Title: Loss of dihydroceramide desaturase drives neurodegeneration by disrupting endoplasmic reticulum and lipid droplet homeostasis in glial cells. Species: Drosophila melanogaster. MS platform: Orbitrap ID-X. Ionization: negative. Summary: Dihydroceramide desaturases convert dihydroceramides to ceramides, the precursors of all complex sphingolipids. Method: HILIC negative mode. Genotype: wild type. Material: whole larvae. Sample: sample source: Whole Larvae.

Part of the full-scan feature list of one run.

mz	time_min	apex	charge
96.960	8.10	1.7e5	-
119.025	8.11	4.0e4	-
192.023	8.12	1.9e4	-
156.946	8.13	3.2e4	-
95.980	8.13	1.4e4	-
96.960	8.14	1.1e5	-
174.957	8.14	4.6e4	-
87.009	8.14	3.5e4	-
88.040	8.15	1.3e5	-
98.025	8.15	3.7e4	-
92.026	8.16	2.2e4	-
97.041	8.17	3.9e4	-
85.030	8.18	2.5e4	-
156.946	8.19	1.1e5	-
141.021	8.19	4.2e4	-
212.989	8.20	1.4e5	-
827.271	8.20	1.3e4	-
147.030	8.21	3.1e4	-
88.040	8.22	1.3e5	-
129.019	8.22	4.9e4	-
126.989	8.23	1.3e5	1
103.040	8.23	3.3e4	-
91.022	8.23	1.1e5	-
114.996	8.23	3.5e4	-
116.072	8.23	3.0e4	-
246.978	8.23	2.2e4	-
74.994	8.23	1.9e4	-
405.016	8.24	5.5e4	1
294.993	8.24	3.4e4	-
213.990	8.24	2.4e4	1
101.024	8.24	1.8e4	-
228.967	8.24	1.5e4	-
597.044	8.24	1.4e4	1
405.029	8.24	1.3e4	1
126.989	8.25	1.4e5	1
87.009	8.25	9.0e4	-
90.971	8.25	4.4e4	-
231.000	8.25	4.2e4	1
147.030	8.25	4.2e4	1
85.030	8.25	4.1e4	1
217.016	8.25	2.3e4	-
388.953	8.25	1.3e4	-
128.035	8.26	1.3e5	-
173.009	8.26	7.1e4	-
130.087	8.26	6.8e4	-
168.999	8.26	6.0e4	1
96.960	8.26	4.8e4	-
98.025	8.26	3.5e4	1
74.994	8.26	2.1e4	-
95.006	8.27	4.5e4	-
366.983	8.27	1.2e4	-
99.020	8.28	5.6e4	-
86.975	8.28	2.0e4	-
130.041	8.28	1.2e4	-
130.087	8.30	6.9e4	-
90.010	8.30	3.7e4	-
175.025	8.31	7.6e4	1
91.030	8.31	4.8e4	-
119.025	8.31	3.2e4	-
130.041	8.31	1.3e4	-
388.953	8.31	1.2e4	-
86.975	8.32	2.9e4	-
173.009	8.33	3.7e4	-
103.040	8.33	3.7e4	-
88.041	8.34	1.2e5	-
99.020	8.34	5.9e4	-
87.009	8.34	4.0e4	-
78.959	8.34	1.9e4	-
87.009	8.36	3.7e4	-
97.041	8.37	3.7e4	-
119.025	8.39	3.4e4	-
128.035	8.40	1.2e5	-
116.072	8.40	2.3e4	1
78.959	8.40	1.6e4	-
112.986	8.40	1.5e4	-
371.539	8.40	1.3e4	-
112.052	8.41	4.1e4	-
214.937	8.41	3.0e4	-
123.902	8.41	1.6e4	-
180.067	8.41	1.6e4	-
744.087	8.41	1.5e4	1
128.035	8.42	1.1e5	-
86.975	8.42	3.0e4	-
96.960	8.44	3.9e4	-
86.975	8.44	3.7e4	-
157.052	8.44	1.7e4	-
130.041	8.46	1.3e4	-
128.035	8.47	1.0e5	-
176.961	8.47	1.2e4	-
130.087	8.48	5.7e4	-
350.920	8.48	5.2e4	1
97.041	8.49	3.8e4	-
123.902	8.49	1.8e4	-
116.072	8.50	2.3e4	-
92.025	8.50	1.8e4	-
78.959	8.50	1.8e4	-
98.025	8.52	3.2e4	-
94.981	8.55	1.7e5	-
93.001	8.55	2.4e4	1
157.052	8.56	1.6e4	-
